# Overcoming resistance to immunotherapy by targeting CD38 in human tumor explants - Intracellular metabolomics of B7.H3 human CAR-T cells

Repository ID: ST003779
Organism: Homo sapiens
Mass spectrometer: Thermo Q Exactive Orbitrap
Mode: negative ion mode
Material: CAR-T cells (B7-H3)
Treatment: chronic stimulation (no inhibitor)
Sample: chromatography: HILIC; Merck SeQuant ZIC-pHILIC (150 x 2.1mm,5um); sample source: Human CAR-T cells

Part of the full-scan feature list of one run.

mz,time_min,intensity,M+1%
320.062,8.67,1.3e6,-
381.078,8.67,1.0e6,-
317.062,8.67,1.0e6,-
216.031,8.67,8.9e5,-
159.030,8.67,8.6e5,-
217.082,8.67,6.6e5,-
389.064,8.67,5.8e5,-
112.999,8.67,5.4e5,-
83.014,8.67,5.2e5,-
249.991,8.67,5.2e5,-
116.035,8.67,4.8e5,-
329.922,8.67,4.4e5,-
126.019,8.67,4.1e5,-
150.886,8.67,3.7e5,-
249.061,8.67,3.5e5,-
350.053,8.67,3.5e5,-
275.053,8.67,2.5e5,-
198.983,8.69,1.4e6,-
178.975,8.69,9.9e5,-
112.988,8.69,8.1e5,-
378.085,8.69,7.0e5,-
96.922,8.69,6.5e5,-
157.014,8.69,6.2e5,-
344.043,8.69,6.0e5,-
326.063,8.69,5.9e5,-
198.021,8.69,5.5e5,-
264.982,8.69,5.3e5,-
378.048,8.69,4.4e5,-
285.955,8.69,3.8e5,-
290.088,8.69,3.8e5,-
228.099,8.69,3.6e5,-
162.012,8.71,9.0e5,-
293.012,8.71,7.7e5,-
326.965,8.71,7.4e5,-
190.026,8.71,7.3e5,-
214.012,8.71,7.1e5,-
389.052,8.71,5.0e5,-
108.902,8.71,4.7e5,-
74.025,8.71,3.9e5,-
191.032,8.71,3.8e5,-
390.048,8.72,1.7e6,-
337.041,8.72,1.1e6,-
190.045,8.72,7.1e5,-
164.056,8.72,5.7e5,-
330.051,8.72,2.5e5,-
379.032,8.74,7.0e5,-
371.987,8.74,6.7e5,-
283.958,8.74,5.0e5,-
241.046,8.76,7.3e5,-
273.072,8.76,6.8e5,-
102.019,8.76,3.0e5,-
132.886,8.76,2.9e5,-
130.957,8.78,4.9e5,-
140.976,8.78,4.4e5,-
100.012,8.78,2.5e5,-
195.976,8.78,2.4e5,-
257.924,8.78,2.4e5,-
285.025,8.80,1.3e6,-
312.908,8.80,9.7e5,-
251.003,8.80,9.4e5,-
161.842,8.80,6.6e5,-
206.030,8.80,6.6e5,-
390.036,8.80,4.4e5,-
287.911,8.80,4.0e5,-
233.924,8.80,3.9e5,-
293.996,8.80,3.3e5,-
250.007,8.80,2.2e5,-
72.943,8.82,1.4e6,-
288.908,8.82,1.3e6,-
209.934,8.82,1.2e6,-
372.971,8.82,8.0e5,-
258.920,8.82,7.8e5,-
234.930,8.82,6.3e5,-
291.083,8.82,5.9e5,-
162.069,8.82,5.9e5,-
201.046,8.82,5.7e5,-
130.889,8.82,5.6e5,-
254.938,8.82,5.6e5,-
268.901,8.82,5.6e5,-
364.889,8.82,4.5e5,-
142.973,8.82,4.0e5,-
98.974,8.82,3.3e5,-
310.970,8.82,2.5e5,-
364.118,8.84,1.9e6,17
172.958,8.84,1.8e6,-
252.941,8.84,1.7e6,-
199.049,8.84,1.7e6,-
275.040,8.84,1.5e6,15
294.993,8.84,1.1e6,-
164.839,8.84,1.0e6,-
197.958,8.84,9.9e5,-
70.946,8.84,9.0e5,-
244.022,8.84,6.3e5,-
243.062,8.84,4.9e5,-
199.954,8.84,4.8e5,-
251.945,8.84,4.6e5,-
212.928,8.84,3.7e5,-
336.898,8.84,3.5e5,-
267.045,8.84,3.5e5,-
241.029,8.84,3.2e5,-
273.038,8.84,2.9e5,-
173.957,8.84,2.9e5,-
169.098,8.84,2.2e5,-
283.029,8.86,1.3e6,-
162.842,8.86,1.2e6,-
162.070,8.86,1.1e6,-
361.007,8.86,7.9e5,-
318.010,8.86,7.9e5,-
363.084,8.86,7.5e5,-
234.061,8.86,6.7e5,-
130.062,8.86,5.6e5,-
390.981,8.86,5.4e5,-
162.076,8.86,5.1e5,-
314.905,8.86,4.9e5,-
378.097,8.86,3.1e5,-
243.027,8.86,2.8e5,-
205.052,8.86,2.8e5,-
236.928,8.86,2.7e5,-
153.019,8.86,2.7e5,-
168.832,8.86,2.5e5,-
428.094,8.86,2.2e5,-
225.028,8.86,2.2e5,-
145.050,8.86,2.2e5,-
283.069,8.86,2.1e5,-
201.017,8.88,1.8e6,-
201.051,8.88,1.6e6,-
291.072,8.88,1.4e6,-
331.047,8.88,1.3e6,-
170.093,8.88,1.2e6,-
247.045,8.88,9.8e5,-
237.061,8.88,9.6e5,-
378.072,8.88,9.3e5,-
549.174,8.88,9.1e5,20
139.051,8.88,8.7e5,-
237.124,8.88,7.1e5,-
352.028,8.88,6.8e5,-
203.014,8.88,6.8e5,-
350.031,8.88,6.6e5,-
335.035,8.88,5.9e5,-
275.088,8.88,5.6e5,-
172.025,8.88,5.6e5,-
183.006,8.88,5.3e5,-
114.019,8.88,5.1e5,-
367.105,8.88,5.1e5,-
276.072,8.88,4.9e5,-
220.046,8.88,4.6e5,-
409.986,8.88,4.3e5,-
141.030,8.88,4.1e5,-
103.999,8.88,3.8e5,-
187.072,8.88,3.6e5,-
246.062,8.88,3.6e5,-
230.066,8.88,3.5e5,-
166.027,8.88,3.5e5,-
207.051,8.88,3.5e5,-
141.019,8.88,3.4e5,-
155.035,8.88,3.2e5,-
175.013,8.88,2.8e5,-
168.043,8.88,2.5e5,-
407.083,8.88,2.5e5,-
156.030,8.88,2.4e5,-
274.056,8.88,2.3e5,-
196.065,8.88,2.3e5,-
189.004,8.88,2.2e5,-
347.062,8.88,2.2e5,-
359.062,8.88,2.1e5,-
214.035,8.88,2.0e5,-
268.017,8.90,1.9e6,-
391.088,8.90,1.7e6,17
305.051,8.90,1.6e6,-
208.985,8.90,1.2e6,-
84.009,8.90,1.1e6,-
364.069,8.90,1.1e6,-
184.985,8.90,7.9e5,-
142.014,8.90,7.7e5,-
82.954,8.90,6.0e5,-
144.030,8.90,5.9e5,-
383.047,8.90,5.8e5,-
396.046,8.90,5.5e5,-
210.982,8.90,5.4e5,-
350.078,8.90,5.3e5,-
329.152,8.90,4.7e5,-
607.134,8.90,4.7e5,-
318.068,8.90,4.5e5,-
198.040,8.90,4.2e5,-
169.014,8.90,3.8e5,-
313.033,8.90,3.7e5,-
229.035,8.90,3.5e5,-
294.179,8.90,3.3e5,-
268.076,8.90,3.3e5,-
257.030,8.90,3.3e5,-
367.069,8.90,3.2e5,-
229.083,8.90,3.2e5,-
243.050,8.90,3.1e5,-
173.045,8.90,3.0e5,-
211.024,8.90,2.8e5,-
287.040,8.90,2.7e5,-
158.045,8.90,2.7e5,-
212.056,8.90,2.7e5,-
378.036,8.90,2.6e5,-
407.989,8.90,2.4e5,-
223.045,8.90,2.4e5,-
330.060,8.90,2.3e5,-
215.018,8.90,2.1e5,-
152.083,8.90,2.1e5,-
210.040,8.90,2.0e5,-
170.046,8.90,1.8e5,-
409.025,8.90,1.8e5,-
225.040,8.90,1.8e5,-
231.051,8.92,1.3e6,-
334.046,8.92,8.7e5,-
351.037,8.92,7.5e5,-
348.074,8.92,6.5e5,-
336.109,8.92,5.2e5,-
279.052,8.92,5.1e5,-
323.042,8.92,4.3e5,-
405.095,8.92,4.2e5,-
168.030,8.92,4.1e5,-
215.056,8.92,3.9e5,-
303.035,8.92,3.8e5,-
165.019,8.92,3.5e5,-
233.030,8.92,3.4e5,-
293.068,8.92,2.9e5,-
363.073,8.92,2.4e5,-
84.951,8.92,2.3e5,-
162.839,8.93,1.5e6,-
308.067,8.93,1.5e6,-
160.842,8.93,1.2e6,-
352.057,8.93,1.1e6,-
443.047,8.93,8.5e5,-
319.047,8.93,7.9e5,-
179.019,8.93,7.8e5,-
154.014,8.93,6.6e5,-
265.037,8.93,6.0e5,-
196.025,8.93,5.2e5,-
442.051,8.93,4.7e5,-
397.109,8.93,4.7e5,-
347.042,8.93,4.5e5,-
164.836,8.93,4.4e5,-
288.120,8.93,3.5e5,-
165.062,8.93,2.9e5,-
74.962,8.93,2.1e5,-
199.805,8.95,1.2e6,-
134.894,8.95,1.1e6,-
226.048,8.95,1.0e6,-
357.067,8.95,9.8e5,16
165.049,8.95,9.4e5,-
327.057,8.95,4.1e5,-
136.891,8.95,3.7e5,-
165.025,8.95,3.4e5,-
480.101,8.95,3.2e5,-
257.077,8.95,3.2e5,-
128.983,8.95,3.0e5,-
165.016,8.95,3.0e5,-
301.067,8.95,3.0e5,-
391.069,8.95,2.1e5,-
75.009,8.97,1.3e6,-
224.996,8.97,7.2e5,-
329.072,8.97,5.4e5,-
152.996,8.97,5.2e5,-
195.051,8.97,4.2e5,-
369.085,8.97,3.3e5,-
339.113,8.97,2.4e5,-
125.001,8.97,1.8e5,-
134.865,8.99,8.9e5,-
201.801,8.99,4.3e5,-
72.993,8.99,3.8e5,-
192.988,8.99,3.5e5,-
271.010,8.99,3.1e5,-
115.076,8.99,2.8e5,-
610.173,8.99,2.5e5,-
355.033,8.99,2.0e5,-
76.970,9.01,1.3e6,-
373.044,9.01,1.1e6,-
345.067,9.01,7.8e5,-
84.770,9.01,5.2e5,-
369.045,9.01,4.5e5,-
411.028,9.01,2.9e5,-
115.040,9.01,2.8e5,-
409.079,9.01,2.7e5,-
96.985,9.01,2.3e5,-
206.996,9.01,2.0e5,-
402.116,9.01,1.8e5,-
165.046,9.03,1.7e6,-
92.047,9.03,1.6e6,-
541.099,9.03,7.7e5,-
334.058,9.03,7.0e5,-
263.021,9.03,3.6e5,-
270.013,9.03,2.5e5,-
202.996,9.03,2.3e5,-
143.071,9.03,1.9e5,-
164.984,9.05,7.2e5,-
479.084,9.05,3.6e5,-
417.051,9.05,3.4e5,-
339.004,9.05,2.9e5,-
165.056,9.05,2.8e5,-
513.107,9.05,2.0e5,-
100.004,9.05,1.8e5,-
307.047,9.07,1.8e6,15
306.051,9.07,5.4e5,-
190.040,9.07,4.9e5,-
361.056,9.07,3.3e5,-
295.042,9.07,3.3e5,-
227.067,9.07,3.1e5,-
80.965,9.07,2.8e5,-
271.018,9.07,2.3e5,-
375.054,9.07,2.3e5,-
392.064,9.07,2.2e5,-
382.067,9.07,1.9e5,-
132.868,9.09,9.9e5,-
166.054,9.09,9.3e5,-
325.058,9.09,5.8e5,-
321.064,9.09,4.2e5,-
157.123,9.09,3.7e5,-
136.863,9.09,3.6e5,-
351.093,9.09,3.5e5,-
271.057,9.09,2.9e5,-
244.980,9.09,2.3e5,-
380.064,9.09,2.0e5,-
451.089,9.09,1.7e5,-
113.024,9.11,1.0e6,-
161.045,9.11,7.5e5,-
383.063,9.11,5.6e5,-
143.035,9.11,4.7e5,-
169.061,9.11,4.6e5,-
380.088,9.11,4.1e5,-
419.063,9.11,2.9e5,-
137.035,9.11,2.9e5,-
497.094,9.11,2.7e5,-
411.095,9.11,2.3e5,-
355.094,9.11,2.0e5,-
299.052,9.11,1.8e5,-
439.090,9.11,1.7e5,-
262.056,9.11,1.7e5,-
249.025,9.13,1.2e6,10
381.084,9.13,1.2e6,-
365.002,9.13,1.1e6,12
345.995,9.13,6.6e5,-
125.024,9.13,5.7e5,-
449.077,9.13,3.5e5,-
351.074,9.13,3.3e5,-
263.040,9.13,3.1e5,-
171.041,9.13,3.0e5,-
521.025,9.13,2.9e5,-
371.062,9.13,2.8e5,-
290.099,9.13,2.7e5,-
364.006,9.13,2.5e5,-
199.072,9.13,1.8e5,-
335.062,9.15,1.4e6,-
331.048,9.15,1.2e6,11
155.994,9.15,1.2e6,-
435.078,9.15,1.2e6,19
208.934,9.15,7.6e5,-
151.051,9.15,6.5e5,-
179.056,9.15,6.3e5,-
377.072,9.15,5.3e5,-
265.056,9.15,4.6e5,-
330.051,9.15,3.6e5,-
170.833,9.15,3.5e5,-
424.969,9.15,3.2e5,-
409.025,9.15,3.1e5,-
407.083,9.15,2.8e5,-
242.030,9.15,2.3e5,-
285.025,9.15,2.2e5,-
172.830,9.15,2.1e5,-
168.836,9.15,2.1e5,-
236.049,9.15,2.0e5,-
149.035,9.15,2.0e5,-
229.046,9.15,1.9e5,-
206.030,9.15,1.9e5,-
248.077,9.15,1.8e5,-
283.029,9.17,4.6e5,-
347.060,9.17,3.4e5,-
361.007,9.17,3.2e5,-
210.931,9.17,2.6e5,-
282.993,9.17,2.3e5,-
360.971,9.17,2.1e5,-
367.105,9.17,2.1e5,-
362.986,9.17,1.9e5,-
203.019,9.18,9.7e5,-
343.031,9.18,2.4e5,-
336.898,9.18,1.7e5,-
228.993,9.20,1.5e6,8
286.911,9.20,2.0e5,-
194.906,9.20,1.8e5,-
168.043,9.22,3.3e5,-
325.125,9.22,2.0e5,-
249.061,9.22,1.8e5,-
321.080,9.24,9.6e5,12
395.083,9.24,4.5e5,-
390.981,9.24,4.1e5,-
258.920,9.24,4.1e5,-
303.035,9.24,2.7e5,-
491.084,9.24,2.2e5,-
364.985,9.24,2.2e5,-
333.046,9.24,2.2e5,-
276.931,9.24,1.7e5,-
100.985,9.26,1.3e6,-
313.113,9.26,3.6e5,-
363.057,9.26,3.4e5,-
314.965,9.26,2.2e5,-
